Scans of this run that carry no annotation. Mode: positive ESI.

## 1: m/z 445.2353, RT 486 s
(121.100, 4%),(147.118, 2%),(155.020, 2%),(159.034, 2%),(161.129, 3%),(163.148, 4%),(175.037, 2%),(177.045, 4%),(183.041, 8%),(189.058, 3%),(207.147, 2%),(214.024, 14%),(215.031, 34%),(216.033, 8%),(233.042, 3%),(282.148, 3%),(283.061, 2%),(283.095, 44%),(284.102, 12%),(288.119, 2%),(301.099, 8%),(308.176, 3%),(379.218, 5%),(427.188, 2%),(443.223, 13%),(443.304, 3%),(443.361, 5%),(445.237, 100%)

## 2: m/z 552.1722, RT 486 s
(116.074, 6%),(159.034, 6%),(201.165, 9%),(203.181, 12%),(229.091, 12%),(237.116, 6%),(255.062, 8%),(257.077, 8%),(259.097, 14%),(266.154, 11%),(287.128, 45%),(288.133, 10%),(307.098, 10%),(307.185, 6%),(309.078, 6%),(313.148, 13%),(329.135, 15%),(371.981, 7%),(411.221, 7%),(461.254, 8%),(499.179, 6%),(537.161, 11%),(539.153, 19%),(549.179, 9%),(549.286, 10%),(549.315, 13%),(550.321, 17%),(552.169, 100%)

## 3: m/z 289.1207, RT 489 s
(117.057, 5%),(157.103, 4%),(175.037, 5%),(179.044, 3%),(185.057, 7%),(197.057, 6%),(204.080, 3%),(205.085, 5%),(211.096, 3%),(213.054, 8%),(214.063, 7%),(219.090, 36%),(220.096, 7%),(229.086, 35%),(230.088, 4%),(232.102, 21%),(233.109, 4%),(247.084, 24%),(248.094, 100%),(249.101, 8%),(251.068, 23%),(257.064, 6%),(266.074, 9%),(270.075, 4%),(273.065, 12%),(275.072, 14%),(276.077, 7%),(289.121, 38%)

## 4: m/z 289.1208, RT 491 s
(113.059, 7%),(149.009, 7%),(174.074, 7%),(175.038, 22%),(180.062, 9%),(185.056, 11%),(196.043, 12%),(217.113, 9%),(219.090, 34%),(226.768, 9%),(229.086, 100%),(230.089, 31%),(231.086, 7%),(232.097, 13%),(237.043, 8%),(246.098, 12%),(247.077, 14%),(248.091, 41%),(249.096, 15%),(251.070, 62%),(257.064, 29%),(266.073, 16%),(267.065, 14%),(269.083, 12%),(273.061, 34%),(274.072, 11%),(275.078, 80%),(289.120, 45%)

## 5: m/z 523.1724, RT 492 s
(93.073, 3%),(163.042, 4%),(177.060, 3%),(184.043, 3%),(184.076, 14%),(200.983, 4%),(203.176, 3%),(213.058, 4%),(221.201, 3%),(228.074, 3%),(229.082, 7%),(257.007, 3%),(261.108, 3%),(262.122, 4%),(265.082, 46%),(266.084, 7%),(267.103, 3%),(281.082, 11%),(282.088, 5%),(283.095, 12%),(284.088, 3%),(289.091, 3%),(299.085, 8%),(359.700, 4%),(503.211, 3%),(521.159, 6%),(521.255, 4%),(523.172, 100%)

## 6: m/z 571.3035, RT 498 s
(81.031, 6%),(123.116, 2%),(125.060, 5%),(135.116, 2%),(189.051, 1%),(203.182, 2%),(227.071, 2%),(243.103, 7%),(243.172, 12%),(244.107, 2%),(244.177, 2%),(245.082, 2%),(261.113, 2%),(261.187, 2%),(265.085, 14%),(266.089, 3%),(287.127, 4%),(329.140, 3%),(343.224, 12%),(344.228, 5%),(345.241, 38%),(346.240, 3%),(347.252, 2%),(351.121, 100%),(352.122, 17%),(353.131, 3%),(487.172, 3%),(571.305, 13%)

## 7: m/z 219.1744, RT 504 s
(81.069, 25%),(85.064, 13%),(95.086, 36%),(107.086, 34%),(109.101, 16%),(119.085, 40%),(121.101, 53%),(123.123, 11%),(133.102, 48%),(135.119, 32%),(137.133, 14%),(139.115, 17%),(143.083, 11%),(145.099, 12%),(147.115, 36%),(149.132, 12%),(151.112, 23%),(159.119, 39%),(160.121, 23%),(161.132, 36%),(163.149, 16%),(175.147, 11%),(191.182, 9%),(193.193, 10%),(200.124, 10%),(201.163, 32%),(203.179, 86%),(219.177, 100%)

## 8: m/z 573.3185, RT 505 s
(81.032, 5%),(125.058, 3%),(163.147, 3%),(203.069, 7%),(203.181, 2%),(205.050, 2%),(217.047, 2%),(243.171, 7%),(251.068, 3%),(259.098, 2%),(261.112, 5%),(262.123, 2%),(273.112, 5%),(284.054, 3%),(310.107, 7%),(327.227, 3%),(338.105, 4%),(339.106, 2%),(343.228, 3%),(345.241, 100%),(346.244, 23%),(347.252, 6%),(351.121, 24%),(352.126, 4%),(570.213, 12%),(571.224, 6%),(571.302, 7%),(571.363, 2%)

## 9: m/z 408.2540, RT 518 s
(86.024, 3%),(121.028, 13%),(121.101, 1%),(136.077, 2%),(145.106, 2%),(146.060, 3%),(147.067, 4%),(152.073, 4%),(161.136, 3%),(164.072, 5%),(165.077, 1%),(173.097, 3%),(180.065, 10%),(182.046, 6%),(187.077, 9%),(199.077, 2%),(228.102, 2%),(230.118, 6%),(246.113, 45%),(247.113, 9%),(335.169, 2%),(340.199, 2%),(353.111, 1%),(387.202, 7%),(387.701, 4%),(405.119, 2%),(406.195, 2%),(408.254, 100%)

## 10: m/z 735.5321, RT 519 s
(217.119, 19%),(218.125, 1%),(229.087, 1%),(265.084, 2%),(337.270, 2%),(379.261, 100%),(380.264, 25%),(381.270, 3%),(493.331, 8%),(494.330, 3%)

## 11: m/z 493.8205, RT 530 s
(159.116, 5%),(175.042, 5%),(195.107, 4%),(196.112, 6%),(221.117, 5%),(227.070, 11%),(234.131, 6%),(235.135, 8%),(243.100, 7%),(245.078, 15%),(250.161, 22%),(251.064, 19%),(251.168, 4%),(252.175, 17%),(265.083, 73%),(266.087, 18%),(267.099, 16%),(268.103, 6%),(285.044, 5%),(302.183, 5%),(329.143, 17%),(330.146, 8%),(335.191, 8%),(373.738, 5%),(491.272, 5%),(491.296, 5%),(491.375, 5%),(493.822, 100%)

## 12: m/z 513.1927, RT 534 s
(169.122, 7%),(175.039, 7%),(181.065, 8%),(199.071, 7%),(226.056, 9%),(227.070, 13%),(230.091, 7%),(245.081, 10%),(246.084, 10%),(251.071, 21%),(252.073, 7%),(259.040, 36%),(259.099, 19%),(266.085, 6%),(267.088, 8%),(288.089, 6%),(311.129, 6%),(329.137, 15%),(379.135, 6%),(396.704, 6%),(411.128, 17%),(412.123, 10%),(457.295, 7%),(510.276, 11%),(510.327, 27%),(511.289, 10%),(511.334, 15%),(513.193, 100%)

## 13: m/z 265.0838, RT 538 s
(111.077, 10%),(113.096, 4%),(141.018, 19%),(142.025, 10%),(151.060, 5%),(159.027, 10%),(160.084, 10%),(164.079, 11%),(165.161, 9%),(177.043, 23%),(178.045, 10%),(187.015, 12%),(189.056, 17%),(200.064, 13%),(201.099, 8%),(205.084, 6%),(210.070, 14%),(218.068, 27%),(229.096, 15%),(237.010, 6%),(241.070, 7%),(265.081, 100%)

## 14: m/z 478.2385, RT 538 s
(121.028, 5%),(148.995, 4%),(155.089, 3%),(168.081, 3%),(169.121, 10%),(194.101, 4%),(195.104, 3%),(196.118, 4%),(204.077, 3%),(213.054, 3%),(220.112, 19%),(234.125, 15%),(235.134, 18%),(250.160, 87%),(251.068, 100%),(251.164, 21%),(252.070, 14%),(252.170, 6%),(253.084, 3%),(260.147, 4%),(269.083, 13%),(270.091, 3%),(285.047, 3%),(316.211, 9%),(371.105, 7%),(422.180, 6%),(423.187, 3%),(478.239, 42%)

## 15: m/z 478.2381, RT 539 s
(121.033, 3%),(167.073, 3%),(169.122, 6%),(194.099, 6%),(205.090, 6%),(213.057, 3%),(220.113, 6%),(221.121, 3%),(222.131, 3%),(223.063, 4%),(225.042, 7%),(229.085, 5%),(234.127, 8%),(235.137, 14%),(246.132, 3%),(250.160, 50%),(251.069, 100%),(251.162, 7%),(252.073, 16%),(267.002, 3%),(269.082, 18%),(270.078, 5%),(316.204, 6%),(371.106, 3%),(380.099, 4%),(422.179, 5%),(475.279, 3%),(478.241, 24%)

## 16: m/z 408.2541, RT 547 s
(91.053, 6%),(105.037, 6%),(121.028, 34%),(128.966, 6%),(150.094, 11%),(159.033, 12%),(161.910, 6%),(163.151, 10%),(177.043, 9%),(187.031, 9%),(187.076, 62%),(188.080, 15%),(229.079, 11%),(230.081, 7%),(240.983, 6%),(245.081, 11%),(246.117, 15%),(251.067, 8%),(269.077, 6%),(274.116, 6%),(275.072, 8%),(285.040, 9%),(311.190, 7%),(329.210, 7%),(349.196, 6%),(387.116, 17%),(389.244, 6%),(408.257, 100%)

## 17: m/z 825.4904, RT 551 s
(181.041, 1%),(181.083, 57%),(182.086, 4%),(199.091, 2%),(229.084, 1%),(281.080, 3%),(313.142, 6%),(314.151, 1%),(334.117, 5%),(335.125, 9%),(336.132, 2%),(343.224, 74%),(344.226, 16%),(345.232, 2%),(370.070, 1%),(381.205, 1%),(395.121, 1%),(403.187, 17%),(404.191, 6%),(405.196, 1%),(441.199, 2%),(443.219, 1%),(445.293, 100%),(446.296, 25%),(447.297, 5%),(488.180, 1%),(687.239, 1%),(823.389, 1%)

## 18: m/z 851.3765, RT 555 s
(133.097, 4%),(148.997, 4%),(229.144, 6%),(234.127, 4%),(271.106, 4%),(291.162, 4%),(293.073, 4%),(313.145, 20%),(332.122, 5%),(334.118, 35%),(335.126, 46%),(336.124, 10%),(337.140, 6%),(373.098, 4%),(381.203, 8%),(403.189, 100%),(404.190, 35%),(471.343, 5%),(472.222, 7%),(473.271, 45%),(474.271, 23%),(475.223, 4%),(475.284, 15%),(476.279, 19%),(595.398, 11%),(596.406, 7%),(847.523, 5%),(849.523, 4%)

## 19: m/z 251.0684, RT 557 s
(123.117, 6%),(129.058, 7%),(150.941, 6%),(168.080, 27%),(180.081, 12%),(181.088, 14%),(182.043, 6%),(182.099, 16%),(183.107, 11%),(184.115, 7%),(185.116, 7%),(192.091, 6%),(195.068, 24%),(195.104, 13%),(196.113, 15%),(206.098, 16%),(208.114, 6%),(217.102, 6%),(218.097, 12%),(220.113, 51%),(233.118, 12%),(234.127, 100%),(235.133, 63%),(236.150, 7%),(237.149, 7%),(248.151, 14%),(249.138, 8%),(251.069, 83%)

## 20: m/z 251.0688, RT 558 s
(129.067, 6%),(130.009, 6%),(150.033, 6%),(156.082, 6%),(168.083, 14%),(180.081, 14%),(181.090, 27%),(182.105, 6%),(183.080, 6%),(183.107, 5%),(192.094, 6%),(194.098, 22%),(195.106, 14%),(196.114, 45%),(203.063, 7%),(205.089, 8%),(211.007, 6%),(212.068, 7%),(220.117, 12%),(222.128, 8%),(224.076, 8%),(230.935, 8%),(233.087, 8%),(234.128, 33%),(235.134, 30%),(237.147, 10%),(240.010, 6%),(251.069, 100%)

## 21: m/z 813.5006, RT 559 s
(135.116, 2%),(203.179, 1%),(259.096, 5%),(265.087, 1%),(313.082, 2%),(313.146, 3%),(317.208, 1%),(335.188, 1%),(339.290, 2%),(340.289, 1%),(340.371, 1%),(403.187, 1%),(405.335, 3%),(423.324, 2%),(431.154, 3%),(433.168, 1%),(433.273, 2%),(439.321, 2%),(453.318, 2%),(501.252, 1%),(588.161, 2%),(613.478, 1%),(632.492, 1%),(633.431, 4%),(634.438, 2%),(651.447, 11%),(652.448, 3%),(813.499, 100%)

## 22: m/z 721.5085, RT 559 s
(81.070, 3%),(98.984, 2%),(107.084, 3%),(125.058, 4%),(133.102, 2%),(135.116, 2%),(197.117, 2%),(198.056, 2%),(237.110, 2%),(245.119, 2%),(267.133, 2%),(325.085, 2%),(334.118, 5%),(335.122, 9%),(339.146, 2%),(339.297, 3%),(341.158, 3%),(343.227, 6%),(345.153, 3%),(345.194, 2%),(345.241, 45%),(346.245, 6%),(403.192, 21%),(404.193, 4%),(463.229, 2%),(677.299, 2%),(706.393, 2%),(721.508, 100%)

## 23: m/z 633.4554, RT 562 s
(121.028, 1%),(123.115, 1%),(131.096, 1%),(175.037, 1%),(185.059, 1%),(213.063, 1%),(234.137, 1%),(251.063, 1%),(275.074, 1%),(313.145, 2%),(319.096, 2%),(334.116, 12%),(335.124, 15%),(336.131, 4%),(366.110, 2%),(369.193, 1%),(371.100, 1%),(402.671, 1%),(403.189, 51%),(404.191, 12%),(405.193, 3%),(421.197, 1%),(491.826, 2%),(500.829, 2%),(501.333, 3%),(501.838, 2%),(595.403, 3%),(633.455, 100%)

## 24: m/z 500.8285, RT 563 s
(83.049, 3%),(85.065, 3%),(109.102, 5%),(121.100, 3%),(125.096, 4%),(126.092, 3%),(133.101, 3%),(135.117, 5%),(145.100, 9%),(147.120, 3%),(159.121, 5%),(161.131, 4%),(173.132, 4%),(183.115, 3%),(189.052, 4%),(199.144, 4%),(201.163, 4%),(229.198, 6%),(259.099, 8%),(297.256, 4%),(349.288, 3%),(373.743, 3%),(430.300, 4%),(435.275, 4%),(491.826, 3%),(498.395, 100%),(499.243, 6%),(500.830, 33%)

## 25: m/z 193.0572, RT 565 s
(89.960, 13%),(107.089, 15%),(128.063, 12%),(133.039, 17%),(133.101, 34%),(135.040, 50%),(135.077, 11%),(135.118, 12%),(143.023, 35%),(147.085, 12%),(147.114, 20%),(148.117, 19%),(149.135, 12%),(150.011, 19%),(151.111, 16%),(155.078, 25%),(156.022, 16%),(157.065, 15%),(161.034, 87%),(170.040, 100%),(172.023, 27%),(175.049, 19%),(175.148, 16%),(177.039, 23%),(184.009, 15%),(184.099, 24%),(185.058, 14%),(191.057, 14%)

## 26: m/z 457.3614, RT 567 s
(83.048, 4%),(119.085, 4%),(121.063, 4%),(123.117, 4%),(136.121, 2%),(149.131, 4%),(161.136, 3%),(163.150, 2%),(175.038, 6%),(175.149, 3%),(187.145, 6%),(189.167, 2%),(201.057, 2%),(201.163, 3%),(214.060, 5%),(229.086, 100%),(230.093, 8%),(295.242, 5%),(313.249, 7%),(325.289, 3%),(337.203, 4%),(421.350, 6%),(425.375, 3%),(437.366, 2%),(439.359, 13%),(440.358, 6%),(441.362, 3%),(455.232, 5%)

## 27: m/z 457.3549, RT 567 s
(93.071, 2%),(95.085, 2%),(121.100, 2%),(123.117, 1%),(133.102, 1%),(159.118, 1%),(175.036, 1%),(201.055, 1%),(211.070, 1%),(213.054, 1%),(214.061, 2%),(227.187, 1%),(228.184, 1%),(229.087, 42%),(230.089, 8%),(241.199, 1%),(295.240, 3%),(313.256, 2%),(319.192, 1%),(337.205, 1%),(409.215, 1%),(421.345, 1%),(425.381, 1%),(439.352, 2%),(440.367, 1%),(455.225, 3%),(455.260, 1%),(457.349, 100%)

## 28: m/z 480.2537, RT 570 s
(167.074, 5%),(168.075, 5%),(175.035, 3%),(177.054, 3%),(181.090, 9%),(182.095, 11%),(184.114, 13%),(196.112, 31%),(197.119, 7%),(206.095, 4%),(213.055, 5%),(251.069, 100%),(252.071, 9%),(252.175, 55%),(253.074, 6%),(253.172, 10%),(269.080, 24%),(269.118, 6%),(301.075, 3%),(312.104, 3%),(318.223, 9%),(355.121, 3%),(424.140, 3%),(424.193, 34%),(425.185, 9%),(478.300, 11%),(478.346, 6%),(480.249, 9%)

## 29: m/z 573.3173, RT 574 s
(81.029, 11%),(125.055, 10%),(143.069, 6%),(175.077, 5%),(183.102, 13%),(234.123, 7%),(243.170, 37%),(244.211, 6%),(251.125, 6%),(252.072, 7%),(265.078, 11%),(268.067, 7%),(328.191, 5%),(343.230, 6%),(345.241, 100%),(346.242, 30%),(349.138, 15%),(381.292, 9%),(394.248, 5%),(396.256, 13%),(471.252, 21%),(472.245, 6%),(490.265, 7%),(570.248, 9%),(571.262, 6%),(571.389, 6%),(571.439, 6%),(573.317, 45%)

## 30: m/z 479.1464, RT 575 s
(123.045, 4%),(147.116, 4%),(150.100, 3%),(177.057, 7%),(187.108, 4%),(241.157, 4%),(245.116, 9%),(248.046, 4%),(251.067, 100%),(252.050, 4%),(252.074, 9%),(259.096, 5%),(264.076, 4%),(265.084, 5%),(266.072, 5%),(269.083, 15%),(275.076, 4%),(279.282, 3%),(303.159, 5%),(345.254, 4%),(353.298, 6%),(354.311, 5%),(361.211, 4%),(368.976, 4%),(381.273, 5%),(397.313, 4%),(407.287, 5%),(461.270, 5%)

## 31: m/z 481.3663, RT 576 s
(123.041, 2%),(131.048, 2%),(145.103, 3%),(147.116, 2%),(161.137, 2%),(177.056, 2%),(183.038, 3%),(189.055, 4%),(203.072, 2%),(243.098, 3%),(245.119, 5%),(251.070, 52%),(252.073, 10%),(252.175, 3%),(253.076, 2%),(257.087, 2%),(259.099, 2%),(263.126, 2%),(265.136, 2%),(269.083, 13%),(309.168, 2%),(353.312, 4%),(377.100, 2%),(397.315, 2%),(407.291, 5%),(465.318, 2%),(479.350, 100%),(481.364, 63%)

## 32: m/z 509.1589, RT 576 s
(113.058, 5%),(125.020, 6%),(153.080, 5%),(164.077, 5%),(195.109, 7%),(197.065, 5%),(203.067, 8%),(229.080, 7%),(243.062, 7%),(251.068, 36%),(252.073, 5%),(265.086, 67%),(267.107, 5%),(269.082, 5%),(269.139, 6%),(270.125, 6%),(271.314, 5%),(281.079, 63%),(282.088, 11%),(285.192, 5%),(333.351, 5%),(395.210, 5%),(465.360, 6%),(488.201, 5%),(493.384, 6%),(507.182, 100%),(507.269, 7%),(507.337, 7%)

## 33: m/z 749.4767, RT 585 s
(81.034, 3%),(95.085, 3%),(123.041, 2%),(125.055, 6%),(145.028, 2%),(147.113, 2%),(161.130, 4%),(163.150, 3%),(196.109, 2%),(243.175, 10%),(265.074, 2%),(345.240, 33%),(346.245, 11%),(347.254, 8%),(349.139, 11%),(350.156, 3%),(350.210, 8%),(427.154, 4%),(427.226, 100%),(428.231, 24%),(429.236, 8%),(430.228, 2%),(506.281, 2%),(523.376, 6%),(571.518, 4%),(649.465, 3%),(746.461, 2%),(747.463, 4%)

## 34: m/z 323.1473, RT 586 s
(98.973, 6%),(121.063, 5%),(158.111, 8%),(160.119, 5%),(161.131, 6%),(171.118, 7%),(183.071, 7%),(200.050, 6%),(201.061, 6%),(203.059, 7%),(213.057, 6%),(215.059, 6%),(224.051, 5%),(229.097, 6%),(241.051, 15%),(255.068, 9%),(265.076, 7%),(265.122, 7%),(265.142, 7%),(266.085, 7%),(279.243, 8%),(281.080, 52%),(282.083, 5%),(290.004, 6%),(299.089, 17%),(309.096, 6%),(321.159, 6%),(323.146, 100%)

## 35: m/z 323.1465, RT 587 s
(155.085, 3%),(164.116, 3%),(183.074, 5%),(185.058, 3%),(187.078, 4%),(189.056, 3%),(195.017, 4%),(210.065, 3%),(211.076, 3%),(213.089, 3%),(215.036, 4%),(215.073, 3%),(217.089, 3%),(227.158, 3%),(243.072, 4%),(255.067, 4%),(263.234, 4%),(275.155, 3%),(280.133, 3%),(281.046, 6%),(281.078, 31%),(282.053, 3%),(282.082, 6%),(285.120, 5%),(294.914, 3%),(299.095, 6%),(321.240, 3%),(323.145, 100%)

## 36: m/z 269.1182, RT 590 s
(123.123, 2%),(131.049, 33%),(144.093, 1%),(155.060, 1%),(159.046, 5%),(160.055, 2%),(161.060, 1%),(162.143, 2%),(170.042, 2%),(175.042, 3%),(177.057, 3%),(183.085, 2%),(184.052, 2%),(187.041, 4%),(189.056, 71%),(190.062, 8%),(197.056, 2%),(197.096, 2%),(199.041, 7%),(201.055, 4%),(203.072, 5%),(212.048, 3%),(213.063, 4%),(215.072, 3%),(216.074, 2%),(239.070, 3%),(266.068, 3%),(269.120, 100%)

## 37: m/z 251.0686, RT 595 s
(121.064, 14%),(125.022, 7%),(150.014, 11%),(165.084, 10%),(166.089, 13%),(190.095, 7%),(193.056, 8%),(195.067, 11%),(233.122, 9%),(251.068, 100%)

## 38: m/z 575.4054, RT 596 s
(81.031, 22%),(86.097, 49%),(87.100, 7%),(120.082, 5%),(125.058, 19%),(183.100, 8%),(183.149, 11%),(199.180, 16%),(211.144, 8%),(225.052, 6%),(227.175, 7%),(233.163, 6%),(243.170, 42%),(244.175, 5%),(251.065, 5%),(301.217, 7%),(313.193, 6%),(324.229, 8%),(340.257, 7%),(345.241, 100%),(346.247, 22%),(347.035, 6%),(349.141, 17%),(405.785, 7%),(437.313, 8%),(462.825, 10%),(558.437, 10%),(575.408, 9%)

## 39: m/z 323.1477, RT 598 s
(82.072, 4%),(121.106, 4%),(155.084, 4%),(159.112, 4%),(183.032, 4%),(183.084, 4%),(205.056, 7%),(211.078, 5%),(213.053, 7%),(214.170, 4%),(217.079, 4%),(218.117, 7%),(229.017, 4%),(229.052, 4%),(235.108, 4%),(239.068, 5%),(280.114, 4%),(281.080, 52%),(284.190, 5%),(290.079, 4%),(292.131, 4%),(294.070, 5%),(299.087, 15%),(303.308, 4%),(307.108, 4%),(312.047, 4%),(321.312, 6%),(323.148, 100%)

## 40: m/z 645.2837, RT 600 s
(119.087, 7%),(159.115, 8%),(163.157, 6%),(203.188, 6%),(233.113, 6%),(257.060, 6%),(265.085, 55%),(266.074, 7%),(273.129, 7%),(292.062, 8%),(323.151, 6%),(334.115, 15%),(335.122, 10%),(399.182, 5%),(403.192, 34%),(404.201, 8%),(405.121, 5%),(408.219, 5%),(413.194, 6%),(415.205, 9%),(415.226, 7%),(471.251, 5%),(513.666, 5%),(533.157, 17%),(576.209, 13%),(577.231, 16%),(608.204, 6%),(645.285, 100%)

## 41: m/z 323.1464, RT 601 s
(85.067, 5%),(95.067, 6%),(119.084, 6%),(133.101, 15%),(135.119, 6%),(169.069, 5%),(181.160, 6%),(184.055, 5%),(185.061, 5%),(196.051, 5%),(203.031, 5%),(214.016, 5%),(215.033, 5%),(229.085, 10%),(237.054, 5%),(241.047, 10%),(245.121, 6%),(253.088, 6%),(277.121, 5%),(281.080, 67%),(282.070, 6%),(285.118, 12%),(290.078, 5%),(299.090, 12%),(300.093, 9%),(321.140, 12%),(321.222, 6%),(323.146, 100%)

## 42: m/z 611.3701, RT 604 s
(99.043, 3%),(141.085, 2%),(153.125, 2%),(166.107, 2%),(249.134, 2%),(283.092, 3%),(288.930, 2%),(297.674, 2%),(332.129, 2%),(349.154, 2%),(350.157, 3%),(350.219, 2%),(380.269, 2%),(384.743, 2%),(387.116, 2%),(394.119, 3%),(395.116, 2%),(427.751, 2%),(451.228, 2%),(467.303, 2%),(485.158, 3%),(508.805, 2%),(563.809, 2%),(597.864, 2%),(600.370, 2%),(609.322, 2%),(609.391, 3%),(611.367, 100%)

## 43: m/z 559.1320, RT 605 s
(181.013, 1%),(207.030, 1%),(215.100, 1%),(223.068, 1%),(223.086, 1%),(224.065, 1%),(225.046, 2%),(243.171, 1%),(282.052, 1%),(285.012, 1%),(299.074, 1%),(300.056, 1%),(327.156, 1%),(331.226, 2%),(356.078, 1%),(357.073, 1%),(371.098, 1%),(372.103, 2%),(373.104, 3%),(374.103, 1%),(375.102, 1%),(447.113, 1%),(447.664, 1%),(556.284, 1%),(556.365, 1%),(557.279, 2%),(557.386, 1%),(559.131, 100%)

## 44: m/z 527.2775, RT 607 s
(81.071, 4%),(131.052, 4%),(155.105, 4%),(155.183, 4%),(189.057, 11%),(192.089, 4%),(193.108, 5%),(211.097, 5%),(229.085, 5%),(258.064, 4%),(265.084, 8%),(267.100, 24%),(281.081, 17%),(281.116, 4%),(282.083, 6%),(299.096, 5%),(309.117, 4%),(358.238, 4%),(363.201, 4%),(366.226, 4%),(384.230, 6%),(401.125, 6%),(412.143, 5%),(412.199, 4%),(425.204, 9%),(489.236, 4%),(525.223, 6%),(527.279, 100%)

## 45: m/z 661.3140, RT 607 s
(133.105, 3%),(141.024, 4%),(177.044, 4%),(197.021, 3%),(229.092, 4%),(230.009, 3%),(256.101, 3%),(265.058, 4%),(265.084, 5%),(266.089, 6%),(267.070, 3%),(304.103, 3%),(332.219, 3%),(339.218, 4%),(349.156, 3%),(351.157, 43%),(352.157, 14%),(369.104, 3%),(387.200, 4%),(403.199, 7%),(404.178, 3%),(415.160, 3%),(419.131, 4%),(419.220, 75%),(420.225, 22%),(421.225, 8%),(546.365, 3%),(661.317, 100%)

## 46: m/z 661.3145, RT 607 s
(104.992, 4%),(180.109, 5%),(189.050, 6%),(230.061, 4%),(230.096, 4%),(259.096, 11%),(260.100, 6%),(265.084, 7%),(266.083, 6%),(279.078, 4%),(321.218, 4%),(335.126, 5%),(337.178, 6%),(339.178, 4%),(339.218, 10%),(345.239, 6%),(351.152, 35%),(352.152, 9%),(357.152, 5%),(357.238, 6%),(380.217, 5%),(386.825, 4%),(400.191, 4%),(403.195, 13%),(419.223, 80%),(420.222, 31%),(421.227, 6%),(661.314, 100%)

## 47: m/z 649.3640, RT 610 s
(105.033, 21%),(109.100, 2%),(121.027, 3%),(163.147, 4%),(189.851, 3%),(217.132, 2%),(243.102, 3%),(249.107, 4%),(254.118, 100%),(255.120, 30%),(262.083, 2%),(267.978, 3%),(309.229, 2%),(327.221, 4%),(358.217, 4%),(383.099, 2%),(386.106, 6%),(393.297, 2%),(396.253, 5%),(405.246, 6%),(406.244, 7%),(413.192, 3%),(423.245, 2%),(468.793, 3%),(569.597, 4%),(647.267, 6%),(647.323, 2%),(649.357, 11%)

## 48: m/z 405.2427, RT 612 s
(80.948, 5%),(93.075, 5%),(115.053, 6%),(131.047, 6%),(161.131, 13%),(175.042, 5%),(187.041, 8%),(189.054, 24%),(190.056, 6%),(199.076, 5%),(203.072, 8%),(213.052, 7%),(214.058, 5%),(214.094, 5%),(227.069, 6%),(229.088, 6%),(243.068, 5%),(244.109, 21%),(245.121, 9%),(246.117, 5%),(255.102, 8%),(269.119, 11%),(281.119, 7%),(335.122, 13%),(336.128, 6%),(403.183, 6%),(403.234, 14%),(405.242, 100%)

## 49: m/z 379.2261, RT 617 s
(116.067, 3%),(119.083, 4%),(121.028, 100%),(122.030, 4%),(165.093, 3%),(173.055, 4%),(209.083, 4%),(215.032, 4%),(215.067, 4%),(224.076, 3%),(229.056, 5%),(229.085, 9%),(243.061, 3%),(243.102, 5%),(245.084, 3%),(251.091, 3%),(257.081, 28%),(259.097, 5%),(266.068, 3%),(271.092, 7%),(272.142, 3%),(275.086, 4%),(311.164, 34%),(312.168, 7%),(313.143, 61%),(314.149, 14%),(341.283, 3%),(371.106, 6%)

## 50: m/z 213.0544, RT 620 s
(133.100, 8%),(139.992, 5%),(147.044, 11%),(153.174, 10%),(155.024, 10%),(164.839, 7%),(169.086, 6%),(171.979, 7%),(176.978, 3%),(177.049, 7%),(179.050, 7%),(183.079, 16%),(185.057, 28%),(191.001, 8%),(201.045, 7%),(213.056, 100%)

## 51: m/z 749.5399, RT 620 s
(133.033, 2%),(148.997, 4%),(162.107, 2%),(163.148, 3%),(169.100, 2%),(175.118, 2%),(201.127, 3%),(243.216, 2%),(265.079, 3%),(324.059, 2%),(343.169, 2%),(345.241, 2%),(350.134, 2%),(369.183, 2%),(391.243, 2%),(401.106, 2%),(405.122, 3%),(493.194, 3%),(497.297, 2%),(523.176, 2%),(552.505, 2%),(575.492, 2%),(586.510, 3%),(598.446, 2%),(698.542, 2%),(747.404, 4%),(747.491, 7%),(749.538, 100%)

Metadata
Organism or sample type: Citrus sinensis
Instrument: maXis 4G
Preparation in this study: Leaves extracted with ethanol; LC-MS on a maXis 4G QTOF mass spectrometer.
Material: leaf
Extract: ethanol
Method: maXis 4G LC-MS
Dataset: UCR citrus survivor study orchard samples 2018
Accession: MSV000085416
